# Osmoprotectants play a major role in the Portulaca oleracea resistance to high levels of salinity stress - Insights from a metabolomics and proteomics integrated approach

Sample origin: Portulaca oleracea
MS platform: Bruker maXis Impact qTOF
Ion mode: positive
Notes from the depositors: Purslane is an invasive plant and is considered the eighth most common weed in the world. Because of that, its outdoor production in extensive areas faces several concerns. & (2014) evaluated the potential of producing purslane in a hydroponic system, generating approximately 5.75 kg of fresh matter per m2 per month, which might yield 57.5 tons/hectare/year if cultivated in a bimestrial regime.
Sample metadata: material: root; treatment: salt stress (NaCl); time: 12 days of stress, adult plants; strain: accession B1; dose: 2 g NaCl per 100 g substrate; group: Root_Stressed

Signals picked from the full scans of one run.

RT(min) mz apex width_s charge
2.06 954.6 2.5e3 5 1
2.07 301.1 1.5e3 3 -
2.08 306.1 1.2e3 8 -
2.10 617.4 1.4e3 6 -
2.10 833.5 1.2e3 5 -
2.10 1522.0 1.1e3 8 -
2.11 657.4 1.7e3 6 1
2.11 482.4 1.0e3 25 -
2.12 850.5 1.8e3 5 -
2.12 285.0 1.6e3 22 -
2.12 461.4 9.2e2 3 -
2.13 301.1 1.9e3 14 -
2.14 371.3 2.5e3 3 -
2.14 495.8 8.9e2 3 -
2.14 436.3 8.4e2 13 -
2.15 307.2 2.0e3 8 -
2.15 362.9 1.8e3 12 -
2.15 310.9 1.4e3 2 -
2.15 809.6 1.1e3 29 -
2.16 717.4 1.4e3 6 -
2.16 681.5 8.6e2 7 -
2.17 695.5 1.5e3 6 -
2.18 1210.8 1.5e3 6 1
2.18 295.3 1.2e3 2 -
2.18 329.2 1.0e3 6 -
2.19 663.5 1.1e3 15 -
2.19 739.4 1.1e3 5 -
2.20 597.5 1.0e3 6 -
2.20 317.2 9.7e2 8 -
2.21 327.2 1.7e3 2 -
2.22 295.3 9.8e2 7 -
2.23 371.3 2.0e3 5 -
2.23 726.5 1.1e3 6 -
2.24 323.1 2.3e3 10 -
2.24 327.2 1.3e3 3 -
2.25 362.9 1.1e3 4 -
2.25 983.7 9.4e2 12 -
2.26 321.3 1.8e3 7 -
2.26 780.6 1.1e3 11 -
2.26 354.3 8.8e2 12 -
2.27 293.2 1.3e3 4 -
2.27 377.3 1.2e3 8 -
2.27 310.9 1.3e3 40 -
2.27 642.8 8.6e2 8 -
2.28 516.5 1.1e3 8 -
2.29 315.2 1.0e3 23 -
2.29 371.4 8.5e2 2 -
2.31 299.9 8.6e2 8 -
2.32 359.3 9.3e2 11 -
2.32 420.3 9.1e2 13 -
2.32 961.6 2.4e3 6 1
2.32 323.1 2.3e3 5 -
2.32 853.6 1.9e3 7 -
2.32 836.5 1.8e3 4 -
2.32 301.1 1.4e3 5 -
2.32 1522.0 9.4e2 11 -
2.32 509.8 9.3e2 14 -
2.32 781.1 9.0e2 4 -
2.33 307.2 2.2e3 5 -
2.33 956.6 1.8e3 7 1
2.33 551.4 1.6e3 9 1
2.33 331.2 1.3e3 3 -
2.33 570.4 8.8e2 3 -
2.34 362.9 1.3e3 7 -
2.34 879.5 1.3e3 6 -
2.35 327.2 1.7e3 9 -
2.35 442.3 1.1e3 15 -
2.36 737.5 1.1e3 6 -
2.37 295.3 1.0e3 6 -
2.37 576.5 9.6e2 5 -
2.37 857.5 2.1e3 7 1
2.37 331.2 1.7e3 4 -
2.37 575.5 1.3e3 7 -
2.37 461.4 9.5e2 18 -
2.38 419.3 2.4e3 19 -
2.38 457.3 2.1e3 19 1
2.38 854.6 9.7e2 5 -
2.39 715.5 2.3e3 2 -
2.39 736.5 1.6e3 7 -
2.39 312.3 9.3e2 5 -
2.39 880.5 8.4e2 4 -
2.40 293.2 1.7e3 16 -
2.40 736.5 1.2e3 4 -
2.40 287.1 1.2e3 9 -
2.40 800.5 9.6e2 8 -
2.41 781.6 8.4e2 5 -
2.41 722.5 8.4e2 16 -
2.42 301.1 1.6e3 7 -
2.42 362.9 1.4e3 4 -
2.42 587.4 1.1e3 114 -
2.42 441.3 2.5e3 16 -
2.42 671.5 1.6e3 7 -
2.42 693.4 1.3e3 9 -
2.43 433.3 9.2e2 9 -
2.43 810.1 8.2e2 10 -
2.44 897.1 8.7e2 5 -
2.46 697.5 2.5e3 6 -
2.46 689.5 2.0e3 10 -
2.46 573.5 1.3e3 9 -
2.47 294.9 2.0e3 3 -
2.47 741.4 1.7e3 7 1
2.47 681.5 9.9e2 7 -
2.47 599.5 1.9e3 7 1
2.47 415.3 1.4e3 4 -
2.47 486.3 1.1e3 25 -
2.48 467.4 1.4e3 3 -
2.48 698.5 1.2e3 7 -
2.49 307.2 2.1e3 8 -
2.49 362.9 1.3e3 8 -
2.49 571.4 8.3e2 8 -
2.50 812.6 1.2e3 7 -
2.51 323.1 2.6e3 10 -
2.51 702.5 1.3e3 5 -
2.51 1223.0 9.8e2 6 -
2.51 468.4 8.7e2 12 -
2.52 295.3 1.3e3 5 -
2.52 685.4 9.7e2 4 -
2.52 397.3 8.6e2 14 -
2.53 467.4 1.7e3 3 -
2.54 728.5 2.2e3 7 1
2.54 327.2 1.8e3 7 -
2.54 366.4 1.0e3 4 -
2.54 429.4 9.5e2 2 -
2.55 301.1 1.8e3 5 -
2.55 453.3 1.4e3 16 -
2.55 489.8 8.4e2 5 -
2.56 307.2 2.2e3 4 -
2.56 937.6 2.0e3 7 1
2.57 371.3 2.5e3 20 -
2.57 294.9 2.3e3 2 -
2.57 327.2 1.3e3 7 -
2.57 760.5 1.0e3 7 -
2.57 455.3 9.3e2 5 -
2.57 477.8 9.2e2 5 -
2.57 361.3 8.9e2 2 -
2.57 925.7 8.7e2 3 -
2.57 954.7 8.3e2 4 -
2.57 465.3 2.6e3 7 1
2.57 739.5 1.7e3 7 1
2.58 449.3 2.3e3 7 1
2.58 838.6 9.6e2 3 -
2.58 373.9 9.4e2 5 -
2.58 359.3 8.5e2 6 -
2.59 716.6 1.9e3 7 -
2.59 896.6 1.0e3 12 -
2.60 932.6 1.7e3 7 1
2.60 754.5 1.3e3 9 -
2.60 523.8 1.1e3 62 -
2.60 297.3 1.0e3 7 -
2.60 955.2 1.0e3 18 -
2.60 983.7 9.1e2 8 -
2.61 437.4 2.5e3 7 -
2.61 371.3 2.2e3 5 -
2.61 959.7 1.7e3 7 -
2.61 354.3 1.1e3 25 -
2.61 420.3 8.4e2 3 -
2.62 301.1 1.7e3 9 -
2.62 473.8 1.3e3 67 -
2.62 700.8 8.4e2 3 -
2.64 307.2 2.5e3 5 -
2.64 958.6 2.0e3 7 -
2.65 987.7 1.1e3 7 -
2.65 461.4 9.2e2 22 -
2.66 1171.8 1.6e3 7 -
2.66 594.5 1.4e3 6 -
2.66 568.4 9.7e2 9 -
2.67 1161.8 1.1e3 6 -
2.67 327.2 1.3e3 5 -
2.67 295.3 1.2e3 3 -
2.67 482.4 1.0e3 34 -
2.67 315.2 8.6e2 26 -
2.68 327.0 1.5e3 39 -
2.68 362.9 1.0e3 5 -
2.69 307.2 2.3e3 5 -
2.69 1172.8 1.8e3 6 1
2.69 1147.8 1.4e3 6 -
2.69 665.4 1.1e3 9 -
2.69 339.3 1.1e3 12 -
2.70 616.4 8.3e2 6 -
2.71 674.5 1.5e3 9 -
2.71 653.4 1.1e3 5 -
2.72 285.3 2.2e3 7 -
2.72 437.3 1.7e3 3 -
2.72 1148.8 1.3e3 6 -
2.72 773.5 9.8e2 4 -
2.72 664.5 9.0e2 9 -
2.72 324.2 8.2e2 5 -
2.72 816.9 8.2e2 6 -
2.72 587.4 2.2e3 8 -
2.73 551.5 1.7e3 7 -
2.74 696.5 2.3e3 8 1
2.74 327.2 1.7e3 7 -
2.74 723.5 1.3e3 8 -
2.74 436.3 9.8e2 14 -
2.75 717.4 1.9e3 9 1
2.75 430.4 1.3e3 10 -
2.75 453.3 1.2e3 6 -
2.75 720.2 1.1e3 4 -
2.75 409.4 8.6e2 3 -
2.76 437.4 1.9e3 5 -
2.76 802.5 1.9e3 10 -
2.76 468.4 9.9e2 5 -
2.76 433.3 9.3e2 15 -
2.76 362.9 8.6e2 6 -
2.76 451.4 8.4e2 7 -
2.77 465.3 2.5e3 8 1
2.77 415.4 2.3e3 3 1
2.77 595.4 2.2e3 8 1
2.77 611.4 2.0e3 5 1
2.77 590.4 1.9e3 7 1
2.77 421.4 8.5e2 4 -
2.77 663.5 8.5e2 14 -
2.77 294.9 2.1e3 7 -
2.77 432.3 8.6e2 14 -
2.78 1215.7 1.3e3 7 1
2.78 341.3 1.1e3 9 -
2.79 449.3 1.8e3 8 -
2.79 803.5 1.7e3 10 -
2.79 578.4 1.5e3 12 -
2.79 742.5 1.3e3 11 -
2.80 371.3 2.1e3 9 -
2.80 627.4 1.7e3 6 -
2.80 301.1 1.5e3 6 -
2.80 409.4 1.3e3 2 -
2.80 623.0 8.8e2 37 -
2.80 377.3 8.4e2 10 -
2.81 522.6 1.3e3 11 -
2.81 421.4 1.1e3 3 -
2.81 438.4 1.1e3 29 -
2.81 432.4 8.2e2 2 -
2.82 323.1 2.2e3 11 -
2.82 444.4 2.2e3 8 1
2.82 606.5 8.6e2 3 -
2.82 307.2 2.0e3 2 -
2.82 721.4 1.2e3 17 -
2.82 441.4 1.1e3 8 -
2.82 693.5 8.5e2 11 -
2.83 611.4 1.9e3 6 1
2.83 388.3 8.5e2 5 -
2.84 362.9 1.2e3 5 -
2.84 759.2 8.6e2 15 -
2.84 300.2 8.6e2 6 -
2.84 506.9 8.2e2 6 -
2.85 577.4 1.6e3 9 -
2.86 449.4 2.4e3 4 -
2.86 307.2 2.3e3 8 -
2.86 289.2 2.0e3 36 -
2.86 327.2 1.6e3 2 -
2.86 688.5 9.6e2 5 -
2.86 559.5 9.4e2 8 -
2.86 495.8 9.0e2 23 -
2.87 730.5 1.3e3 5 -
2.87 371.3 2.1e3 4 -
2.87 301.1 2.0e3 7 -
2.87 717.5 1.5e3 11 -
2.87 546.5 1.2e3 8 -
2.87 990.7 1.0e3 8 -
2.87 339.3 9.2e2 13 -
2.87 868.1 9.0e2 4 -
2.87 1145.8 8.5e2 7 -
2.87 897.1 8.2e2 12 -
2.88 410.4 1.3e3 7 -
2.90 989.7 1.1e3 9 -
2.91 558.5 2.3e3 8 1
2.91 466.4 1.5e3 8 -
2.92 730.5 1.3e3 8 -
2.92 668.4 1.1e3 7 -
2.92 926.2 8.3e2 6 -
2.92 323.1 2.5e3 7 -
2.92 414.3 1.7e3 8 -
2.92 751.5 1.2e3 2 -
2.92 362.9 1.1e3 3 -
2.92 1192.8 9.4e2 6 -
2.92 359.3 8.7e2 9 -
2.93 1013.8 8.2e2 3 -
2.94 667.4 2.3e3 7 -
2.94 371.3 2.1e3 4 -
2.95 722.5 1.3e3 13 -
2.95 735.4 1.3e3 8 -
2.95 1191.8 1.1e3 6 -
2.95 955.6 8.4e2 9 -
2.96 449.4 2.0e3 3 -
2.96 717.5 1.0e3 6 -
2.97 1041.7 8.6e2 9 -
2.97 468.4 8.6e2 11 -
2.97 517.4 1.1e3 6 -
2.97 489.8 8.6e2 12 -
2.98 463.3 1.2e3 7 -
2.98 625.4 9.7e2 8 -
2.98 629.4 8.8e2 6 -
2.99 406.3 1.0e3 8 -
3.00 362.9 1.4e3 7 -
3.00 353.3 1.1e3 76 -
3.00 372.3 9.7e2 33 -
3.00 295.3 8.4e2 3 -
3.01 437.3 2.3e3 6 -
3.01 453.3 2.0e3 6 1
3.01 592.5 2.0e3 9 1
3.01 430.9 8.8e2 6 -
3.02 613.4 2.6e3 6 1
3.02 663.5 1.0e3 9 1
3.02 327.2 1.9e3 10 -
3.02 301.1 1.7e3 3 -
3.03 407.3 1.9e3 8 -
3.04 371.3 2.5e3 8 -
3.04 485.3 2.2e3 7 -
3.04 438.4 9.5e2 10 -
3.05 307.2 2.6e3 7 -
3.05 446.4 8.4e2 4 -
3.06 715.5 2.1e3 8 -
3.06 784.6 1.5e3 2 -
3.06 295.3 1.1e3 5 -
3.06 704.5 1.0e3 8 -
3.06 445.4 9.8e2 7 -
3.06 896.6 9.8e2 24 -
3.07 467.3 1.5e3 5 -
3.07 736.5 9.6e2 5 -
3.07 468.4 9.3e2 6 -
3.07 742.5 8.9e2 7 -
3.07 373.9 9.8e2 34 -
3.08 286.1 1.6e3 3 -
3.08 838.6 8.8e2 28 -
3.09 362.9 1.1e3 3 -
3.09 959.9 8.6e2 13 -
3.10 762.5 8.6e2 6 -
3.10 549.4 8.5e2 10 -
3.12 778.5 2.6e3 9 1
3.12 327.2 1.5e3 4 -
3.12 473.8 1.2e3 100 -
3.12 509.9 9.2e2 27 -
3.13 301.1 1.7e3 7 -
3.13 846.5 9.8e2 3 -
3.13 436.3 9.3e2 17 -
3.13 966.6 8.8e2 5 -
3.14 294.9 2.5e3 4 -
3.16 617.4 1.0e3 4 -
3.16 430.9 1.0e3 5 -
3.16 601.4 1.0e3 8 -
3.16 1223.0 8.7e2 3 -
3.16 431.3 8.5e2 25 -
3.17 306.1 1.5e3 6 -
3.17 362.9 1.1e3 7 -
3.17 720.3 1.0e3 17 -
3.17 310.9 2.2e3 14 -
3.18 286.1 1.8e3 7 -
3.18 872.5 1.1e3 9 -
3.18 339.3 1.1e3 22 -
3.18 820.5 9.1e2 10 -
3.19 744.6 2.6e3 11 1
3.19 785.6 1.9e3 13 -
3.19 295.3 9.9e2 13 -
3.20 301.1 1.9e3 4 -
3.20 817.5 1.8e3 2 -
3.21 692.5 2.0e3 11 -
3.21 960.7 1.2e3 17 -
3.21 965.6 1.1e3 11 -
3.21 940.5 1.0e3 8 1
3.21 681.2 8.9e2 4 -
3.22 371.3 2.4e3 3 -
3.22 489.8 1.2e3 4 -
3.22 411.4 1.1e3 6 -
3.23 451.4 2.0e3 10 -
3.23 803.6 1.0e3 8 -
3.23 916.6 9.5e2 7 -
3.23 954.7 9.0e2 5 -
3.23 896.6 9.0e2 11 -
3.23 775.5 8.7e2 8 -
3.23 1522.0 8.7e2 20 -
3.24 315.2 1.1e3 6 -
3.25 285.0 1.9e3 30 -
3.25 810.6 9.6e2 13 -
3.26 467.3 1.7e3 11 -
3.26 461.4 1.3e3 10 -
3.26 308.2 9.7e2 10 -
3.26 483.3 9.6e2 24 -
3.26 468.4 9.6e2 8 -
3.26 984.7 8.9e2 6 -
3.27 443.4 2.6e3 8 -
3.27 797.6 2.3e3 12 1
3.27 286.1 1.7e3 5 -
3.27 327.2 1.7e3 7 -
3.27 490.9 9.4e2 23 -
3.27 362.9 1.6e3 12 -
3.27 448.4 1.6e3 43 -
3.28 817.5 2.6e3 8 1
3.29 481.4 2.2e3 8 1
3.29 425.4 1.8e3 6 -
3.29 444.4 1.1e3 8 -
3.30 371.3 1.9e3 4 -
3.31 466.4 1.3e3 8 -
3.31 372.3 1.2e3 25 -
3.31 915.6 1.1e3 8 -
3.31 925.7 9.1e2 8 -
3.32 372.9 1.0e3 9 -
3.32 810.1 9.2e2 10 -
3.32 809.6 9.0e2 15 -
3.32 910.6 1.0e3 8 -
3.32 816.9 8.4e2 5 -
3.33 371.3 2.3e3 9 -
3.33 299.9 1.2e3 31 -
